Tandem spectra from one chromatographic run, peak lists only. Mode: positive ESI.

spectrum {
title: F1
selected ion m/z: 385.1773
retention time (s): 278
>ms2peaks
385.1759 100, 383.2399 42, 255.1132 14, 311.1001 4, 367.1673 4, 283.1103 3, 301.1225 3, 291.2202 2
95.0849 2, 312.1034 2, 365.2015 2
}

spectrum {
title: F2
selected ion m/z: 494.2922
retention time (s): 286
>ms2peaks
414.3368 100, 396.3258 47, 415.3409 32, 397.3295 15, 494.2931 14, 412.3215 5, 416.3408 4, 136.9202 3
491.3323 3, 398.3345 2, 414.2467 2, 140.0661 1, 492.2226 1, 394.3094 1, 451.2237 1
}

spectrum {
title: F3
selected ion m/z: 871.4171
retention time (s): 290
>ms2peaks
871.4175 100, 869.4024 33, 748.3376 33, 684.3757 30, 305.0691 25, 685.3789 20, 749.3400 16, 700.3715 11
746.3183 9, 579.2358 7, 593.3347 7, 468.2498 7, 275.1750 7, 682.3623 7, 686.3910 5, 701.3743 5
559.2917 5, 750.3440 5, 623.2576 5, 366.2186 4, 558.2822 4, 580.2448 4, 456.1635 4, 747.3309 3
150.0910 3, 392.1959 3, 306.0714 3, 729.3179 3
}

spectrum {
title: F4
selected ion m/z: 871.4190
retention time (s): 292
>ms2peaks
593.3327 100, 468.2516 87, 871.4157 61, 594.3355 44, 469.2520 31, 869.4030 28, 305.0745 20, 344.1720 17
684.3862 16, 595.3409 16, 749.3365 15, 748.3281 15, 685.3713 13, 366.2177 8, 700.3792 7, 275.1722 7
701.3726 6, 466.2438 6, 591.3154 6, 559.2944 5, 686.3961 5, 301.1623 5, 306.0732 5, 747.3291 5
470.2412 5
}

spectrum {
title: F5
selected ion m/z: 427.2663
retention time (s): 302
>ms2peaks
427.2686 100, 425.2495 26, 95.0860 8, 259.0868 6
}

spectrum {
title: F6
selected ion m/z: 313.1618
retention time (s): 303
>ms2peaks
212.1998 100, 313.1599 73, 155.1415 18, 229.1343 9, 213.2041 7, 173.1295 6, 106.0628 4, 105.0667 4
}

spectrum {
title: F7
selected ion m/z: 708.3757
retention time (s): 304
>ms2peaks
708.3747 100, 458.2070 37, 459.2122 31, 584.2996 22, 585.3073 21, 706.3580 19, 511.2688 15, 524.2781 11
586.3103 10, 460.2182 9, 583.2930 9, 386.1865 8, 512.2720 7, 525.2808 7, 465.2672 5, 399.1988 5
398.1875 5, 293.1257 4, 400.1983 4, 582.2818 3, 540.3132 3, 467.2800 3, 387.1877 2, 461.2252 2
414.2142 2, 466.2665 2, 468.2870 2, 526.2893 2
}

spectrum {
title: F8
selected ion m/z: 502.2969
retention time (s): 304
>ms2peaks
382.3462 100, 502.2999 59, 345.1445 43, 383.3476 22, 346.1491 20, 303.1310 7, 364.1567 7, 384.3535 7
301.1518 6, 140.0650 5, 277.1040 5, 121.0980 5, 363.1509 5, 147.0805 5, 467.2008 5, 131.0834 5
340.1211 4, 182.0787 4, 331.1646 4, 499.2331 4, 177.0890 4, 368.2056 4, 384.1439 4, 469.3340 4
}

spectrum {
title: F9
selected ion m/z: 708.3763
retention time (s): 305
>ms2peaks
708.3750 100, 458.2081 81, 585.3058 75, 459.2145 49, 706.3627 44, 584.3038 23, 586.3080 20, 460.2198 18
511.2709 18, 293.1273 17, 583.2900 13, 398.1843 10, 525.2801 10, 524.2827 10, 386.1887 9, 399.1912 7
582.2823 6, 467.2808 5, 512.2748 5, 465.2733 5, 540.3113 5, 526.2822 4, 414.2208 4, 291.1117 4
466.2625 4, 461.2165 4, 400.1973 4, 343.1672 3
}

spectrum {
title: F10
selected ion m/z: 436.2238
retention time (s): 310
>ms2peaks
144.0428 100, 145.0453 11, 130.0644 4, 168.0999 3, 433.2555 3, 150.0889 3, 311.1404 3, 309.1214 2
183.1172 2, 433.2153 2, 93.0679 2, 293.1802 2, 335.1809 2, 116.0484 2, 417.2575 2, 312.1405 2
124.0743 2, 108.0779 1, 121.0995 1, 249.1572 1, 291.1650 1, 379.2083 1, 127.0950 1, 291.1336 1
247.1225 1, 255.1759 1, 275.1735 1, 166.0814 1
}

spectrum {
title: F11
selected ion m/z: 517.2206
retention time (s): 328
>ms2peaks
142.9366 100, 517.2195 25, 144.9343 6, 419.2538 5, 397.2738 3, 160.9484 3, 515.2965 3, 514.3199 2
439.1802 2, 285.2632 2, 136.9206 2, 310.1807 2, 303.1598 1, 175.1478 1, 233.0882 1, 293.2077 1
}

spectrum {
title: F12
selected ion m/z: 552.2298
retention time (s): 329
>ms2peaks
413.2359 100, 395.2234 83, 493.1947 66, 529.2155 64, 511.2059 62, 431.2473 42, 414.2358 34, 449.2535 27
512.2064 25, 396.2310 25, 549.3747 22, 549.3399 21, 549.2999 18, 494.1939 17, 530.2256 15, 547.2216 13
513.2007 13, 531.2170 11, 475.3331 11, 450.2618 9, 191.1789 8, 142.9364 7, 550.3688 7, 154.9279 7
175.1505 7, 205.1566 7, 550.3024 7, 191.0995 6
}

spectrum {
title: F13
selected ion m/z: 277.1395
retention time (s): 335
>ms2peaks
201.0455 100, 219.0556 36, 277.1373 15, 202.0473 12, 173.0477 12, 220.0606 4
}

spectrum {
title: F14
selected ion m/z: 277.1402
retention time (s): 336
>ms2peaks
201.0452 100, 219.0557 33, 173.0486 14, 202.0472 9, 277.1371 7, 84.9576 6, 91.0526 4
}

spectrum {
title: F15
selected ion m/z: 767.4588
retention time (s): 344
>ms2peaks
303.1695 100, 332.1842 79, 350.1964 37, 622.3484 30, 304.1737 22, 457.2706 18, 333.1876 17, 301.1550 17
348.1816 15, 749.4495 14, 623.3499 13, 455.2552 12, 624.3740 11, 750.4518 11, 475.2791 9, 126.0899 8
389.1537 7, 476.2823 7, 747.4256 7, 764.4526 6, 351.1980 6, 765.4352 6, 625.3701 6, 604.3351 5
262.1816 5, 578.3587 5, 135.0003 5, 322.1980 5
}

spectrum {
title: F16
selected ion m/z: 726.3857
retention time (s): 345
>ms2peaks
726.3862 100, 599.2859 64, 601.3013 35, 600.2874 34, 541.2826 26, 583.2941 21, 602.3073 21, 309.1214 15
344.1695 13, 708.3773 13, 666.3704 13, 584.3014 12, 343.1711 11, 458.2070 11, 476.2201 10, 542.2909 9
690.3611 9, 565.2817 8, 184.0711 8, 724.3571 7, 150.0903 7, 724.3984 7, 390.2310 7, 291.1059 7
587.2762 6, 545.3118 6, 325.1546 6, 469.2584 6
}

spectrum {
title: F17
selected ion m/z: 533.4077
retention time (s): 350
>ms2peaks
533.4065 100, 175.1174 9, 158.0914 8, 531.3341 6, 531.2531 5, 109.0990 4, 341.2853 4, 498.3645 3
126.0885 3, 135.1130 3, 419.2437 3, 159.1147 2, 201.1657 2, 530.3040 2, 491.2944 2, 477.2709 2
123.0416 2, 456.3522 2, 499.3732 2, 517.3196 2
}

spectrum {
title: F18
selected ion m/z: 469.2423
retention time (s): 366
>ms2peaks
469.2392 100, 467.2701 24, 227.1268 8, 466.2437 8, 466.2881 7, 123.0414 6, 133.1028 6, 126.0918 6
431.2476 6, 348.1766 6, 159.1157 6, 437.2673 5
}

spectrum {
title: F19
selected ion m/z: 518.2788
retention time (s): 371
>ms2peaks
431.2457 100, 449.2579 73, 413.2359 64, 467.2673 49, 395.2258 25, 432.2505 23, 495.2632 17, 414.2351 16
468.2729 16, 450.2617 15, 447.2414 12, 477.2542 7, 396.2319 6, 515.3679 5, 429.2322 5, 469.2783 5
515.2968 4, 465.2529 4, 496.2677 4, 516.3669 4, 515.3286 4, 466.2570 4, 430.2426 3, 448.2490 3
261.1439 3, 433.2598 3, 478.2619 3, 451.2685 2
}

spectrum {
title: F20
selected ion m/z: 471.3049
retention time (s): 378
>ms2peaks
471.3087 100, 469.2945 18, 285.2426 6, 119.0839 6, 433.2415 6, 469.2559 5, 435.2542 5, 137.0563 4
135.1160 4, 349.1487 4, 95.0887 4, 163.1101 4, 151.0746 4
}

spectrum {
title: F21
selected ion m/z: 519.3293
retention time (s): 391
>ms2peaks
431.2469 100, 449.2569 84, 467.2705 36, 519.3307 28, 517.3454 26, 413.2374 24, 432.2489 22, 517.3810 19
450.2578 16, 468.2740 15, 451.2614 10, 395.2209 8, 414.2349 6, 433.2597 4, 125.0961 4, 472.2735 3
473.2463 3, 516.3718 3, 95.0833 3, 211.0896 3, 219.1052 3, 516.3024 3, 137.0888 3, 184.0750 3
396.2160 3, 435.2522 3, 477.2562 3, 499.3438 3
}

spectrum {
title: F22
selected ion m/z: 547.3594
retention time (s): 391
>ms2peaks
547.3599 100, 545.3445 54, 499.2326 22, 357.2769 15, 517.2456 14, 500.2417 10, 437.2650 10, 415.2782 8
518.2499 8, 449.2552 7, 195.1358 6, 544.3320 6, 189.1090 6, 95.0829 5, 245.1407 5, 337.1976 5
505.2581 5, 450.2704 5, 335.1821 5, 363.2029 5, 125.0923 5
}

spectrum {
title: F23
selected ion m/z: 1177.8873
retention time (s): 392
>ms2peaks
357.2787 100, 358.2819 26, 375.2891 18, 785.5930 14, 786.5970 7, 339.2681 6, 376.2926 5, 359.2851 3
767.5835 3, 393.3000 2, 787.6007 2, 768.5857 1, 340.2708 1
}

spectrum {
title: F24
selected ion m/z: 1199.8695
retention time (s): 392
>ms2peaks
415.2818 100, 416.2852 26, 807.5748 19, 433.2927 13, 808.5787 10, 417.2887 4, 434.2954 3, 809.5816 3
}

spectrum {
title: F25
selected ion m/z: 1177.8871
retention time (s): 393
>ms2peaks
357.2787 100, 358.2819 26, 375.2891 18, 785.5925 13, 786.5976 7, 339.2683 6, 376.2921 5, 359.2849 3
767.5825 3, 787.5999 2, 393.2986 2, 340.2709 2, 768.5863 1
}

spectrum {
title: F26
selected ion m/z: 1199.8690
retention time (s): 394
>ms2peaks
415.2819 100, 416.2853 26, 807.5746 15, 433.2929 13, 808.5787 9, 413.2671 4, 417.2881 4, 434.2949 3
809.5813 2, 414.2681 1
}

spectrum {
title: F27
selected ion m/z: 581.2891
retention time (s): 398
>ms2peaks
142.9370 100, 581.2943 13, 579.3569 11, 144.9313 6, 162.0546 5, 578.3685 4, 557.2845 4, 501.3281 3
578.3271 3, 463.2752 3, 205.1909 3, 490.3156 3, 337.1068 3, 211.0945 2, 309.2502 2, 251.1224 2
381.1593 2, 319.1962 2, 521.3141 2
}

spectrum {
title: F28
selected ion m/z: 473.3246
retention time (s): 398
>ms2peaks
473.3233 100, 471.3084 10, 299.2588 4, 241.1459 3, 471.2678 3, 107.0863 2, 121.0984 2, 163.1471 2
245.0642 1, 139.1068 1, 300.2566 1, 413.1663 1, 119.0862 1, 201.1577 1
}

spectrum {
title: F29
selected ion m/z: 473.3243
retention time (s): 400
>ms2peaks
473.3219 100, 471.3047 12, 299.2608 6, 175.1475 5, 457.2798 4, 471.2613 4, 145.0968 3, 125.0952 3
121.1028 3, 193.1207 3, 241.1184 3, 227.1258 2
}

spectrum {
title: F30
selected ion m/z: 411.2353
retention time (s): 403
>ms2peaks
411.2356 100, 133.0628 15, 84.0772 10, 130.0847 10, 409.2104 7, 105.0705 5, 157.1003 5, 109.1002 4
}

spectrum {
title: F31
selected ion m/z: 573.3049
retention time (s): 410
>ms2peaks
313.2729 100, 314.2757 34, 155.0088 13, 570.3307 12, 98.9816 11, 571.3101 10, 261.0365 9, 95.0826 8
165.1287 7, 227.1229 6, 571.3782 6, 239.2401 6, 570.8483 6, 153.0925 6, 137.0939 6, 109.0967 5
}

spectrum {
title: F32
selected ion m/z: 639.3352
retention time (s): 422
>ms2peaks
639.3378 100, 637.3508 15, 451.2303 11, 465.2429 8, 125.0933 8, 637.2865 5, 211.0976 5, 423.1963 4
351.1780 4, 99.0808 4
}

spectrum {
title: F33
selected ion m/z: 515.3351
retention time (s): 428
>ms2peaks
515.3347 100, 497.3247 41, 498.3248 23, 513.3519 15, 480.3046 8, 513.3055 7, 91.0530 7, 331.2259 6
437.1985 6, 115.0697 6
}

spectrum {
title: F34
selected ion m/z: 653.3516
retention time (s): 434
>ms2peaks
653.3536 100, 465.2464 22, 437.2133 14, 211.0915 6, 239.1248 6, 466.2490 4, 651.3836 3, 651.4459 3
438.2167 3, 650.4030 3, 125.0940 2, 467.2563 2, 143.1036 2, 227.1288 2, 240.1026 2, 594.2540 2
313.2697 1
}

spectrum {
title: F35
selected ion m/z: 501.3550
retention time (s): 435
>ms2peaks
501.3543 100, 499.3725 27, 469.3616 5, 80.9471 4, 498.3578 4, 204.1358 4, 431.2542 4, 181.0562 3
227.0552 3
}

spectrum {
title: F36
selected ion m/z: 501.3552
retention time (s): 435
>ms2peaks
501.3547 100, 499.3779 19, 227.1261 7, 499.3300 6, 245.1354 4, 498.3523 4, 151.1061 4, 213.1104 3
125.0965 3, 469.3663 3, 223.0903 3, 121.1011 3, 123.0785 3, 215.1216 2, 239.1764 2, 431.2455 2
}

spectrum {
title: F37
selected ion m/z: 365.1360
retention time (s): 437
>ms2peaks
365.1353 100, 105.0331 7, 95.0823 6, 307.1449 6
}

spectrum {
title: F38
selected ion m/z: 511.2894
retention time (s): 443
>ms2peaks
511.2874 100, 339.2892 48, 295.1508 23, 239.1242 21, 340.2922 12, 509.3340 12, 296.1525 7, 273.1672 7
125.0944 6, 233.1871 5, 83.0854 4, 98.9829 4, 481.3353 4, 109.0991 4, 337.2769 4, 155.0085 3
171.1036 3, 413.2100 3, 508.3117 3, 93.0685 3, 149.1305 3, 173.0215 3, 247.0592 3, 240.1302 3
201.1241 2, 147.1142 2, 184.0711 2, 107.0853 2
}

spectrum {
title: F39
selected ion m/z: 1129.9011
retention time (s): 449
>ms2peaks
359.2938 100, 360.2971 26, 341.2833 13, 323.2723 4, 361.3004 4, 342.2864 3, 195.1366 3, 249.1838 3
149.1309 3, 263.1998 3, 209.1520 3, 169.1205 2, 177.1624 2, 223.1680 2, 163.1465 2, 245.2254 2
191.1782 2, 699.5714 2, 237.1841 2, 735.5921 2, 135.1155 2, 277.2158 2, 205.1938 1, 753.6028 1
181.1213 1, 235.1679 1, 217.1936 1, 324.2756 1
}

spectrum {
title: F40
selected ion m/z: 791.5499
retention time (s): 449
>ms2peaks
451.2722 100, 433.2628 69, 791.5498 60, 415.2521 51, 452.2770 31, 434.2635 16, 416.2561 15, 359.2937 14
397.2380 8, 455.3126 8, 453.2810 6, 755.5245 5, 435.2671 5, 773.5391 4, 360.2961 3, 756.5336 3
398.2458 3, 469.2784 2, 789.4620 2, 163.1468 2, 774.5505 2, 399.2841 2, 456.3126 2, 417.2612 2
341.2838 2, 357.2751 1, 437.2578 1, 789.4085 1
}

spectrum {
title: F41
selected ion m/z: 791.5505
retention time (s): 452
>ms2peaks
451.2742 100, 433.2614 89, 791.5523 65, 415.2536 42, 452.2719 32, 434.2648 16, 789.4273 11, 789.4986 11
397.2482 10, 416.2526 9, 469.2851 6, 398.2515 6, 455.2656 6, 435.2761 5, 421.2769 5, 455.3195 4
453.2743 4, 223.0926 4, 353.2002 4, 359.3037 4, 421.2465 3
}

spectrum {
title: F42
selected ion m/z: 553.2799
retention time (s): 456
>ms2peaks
553.2809 100, 551.3552 13, 509.2549 10, 525.2856 6, 550.6284 5, 551.6368 3, 510.2644 3, 535.2819 3
153.0879 2, 227.1255 2, 421.2627 2, 550.3707 2, 95.0852 2, 550.3213 2, 453.2661 2, 465.2170 2
517.2856 2, 526.2878 2, 173.1190 2, 337.2715 2, 123.0399 2, 140.0664 2, 536.2919 1, 435.3145 1
127.1103 1
}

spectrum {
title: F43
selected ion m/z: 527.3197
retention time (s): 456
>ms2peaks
527.3195 100, 166.0834 17, 525.3362 11, 184.0713 7, 341.3032 6, 525.2946 6, 524.3576 5, 125.0944 4
241.1973 3, 345.1993 3, 142.9376 3, 227.1266 3, 506.3595 3, 345.2435 3, 456.3182 3, 481.2811 3
152.1140 3
}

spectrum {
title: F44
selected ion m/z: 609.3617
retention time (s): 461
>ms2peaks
609.3631 100, 607.3833 23, 606.3985 9, 323.2517 8, 269.1367 5, 551.3480 4, 571.3464 4, 107.0830 4
}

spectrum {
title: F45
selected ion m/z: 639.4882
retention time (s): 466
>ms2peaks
357.2316 100, 339.2203 85, 375.2412 42, 340.2252 21, 321.2098 20, 637.3897 20, 639.4889 15, 358.2377 12
636.4193 10, 376.2496 7, 322.2142 7, 111.0738 6, 109.0994 6, 349.1999 6, 343.2217 6, 83.0832 5
145.1019 5, 225.1586 5, 345.2293 5, 593.3450 5, 480.2391 4
}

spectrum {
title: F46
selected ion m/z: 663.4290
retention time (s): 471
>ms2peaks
663.4318 100, 661.4220 9, 660.4296 3, 125.0955 3, 606.4117 3, 605.4323 2, 105.0695 2, 147.0809 2
140.0670 2, 547.3643 2
}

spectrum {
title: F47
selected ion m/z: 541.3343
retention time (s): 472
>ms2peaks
541.3356 100, 495.2923 4, 200.9527 3, 539.3608 3, 251.1685 3, 423.2353 2, 81.0701 2, 133.0638 2
}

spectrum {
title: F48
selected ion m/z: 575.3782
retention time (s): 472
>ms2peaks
575.3756 100, 517.3735 8, 573.3739 6, 572.4598 5, 573.2863 3, 573.4558 3, 329.1551 3
}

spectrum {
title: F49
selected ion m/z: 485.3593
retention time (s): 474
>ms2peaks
485.3612 100, 321.2780 18, 343.2268 18, 80.9475 7, 483.2688 7, 287.1612 6, 483.3069 6, 133.0994 6
483.3687 5
}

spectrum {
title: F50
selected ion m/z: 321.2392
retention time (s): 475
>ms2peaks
321.2383 100
}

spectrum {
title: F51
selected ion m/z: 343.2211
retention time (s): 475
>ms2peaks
343.2199 100, 341.2664 37, 96.0867 6
}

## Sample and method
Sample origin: Homo sapiens
MS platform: maXis
Preparation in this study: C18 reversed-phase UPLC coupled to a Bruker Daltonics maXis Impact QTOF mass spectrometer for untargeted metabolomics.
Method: C18 RP-UPLC, Bruker maXis Impact
Data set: ONR Fecal match - ONR Plasma match
Keywords: human feces, human plasma
MassIVE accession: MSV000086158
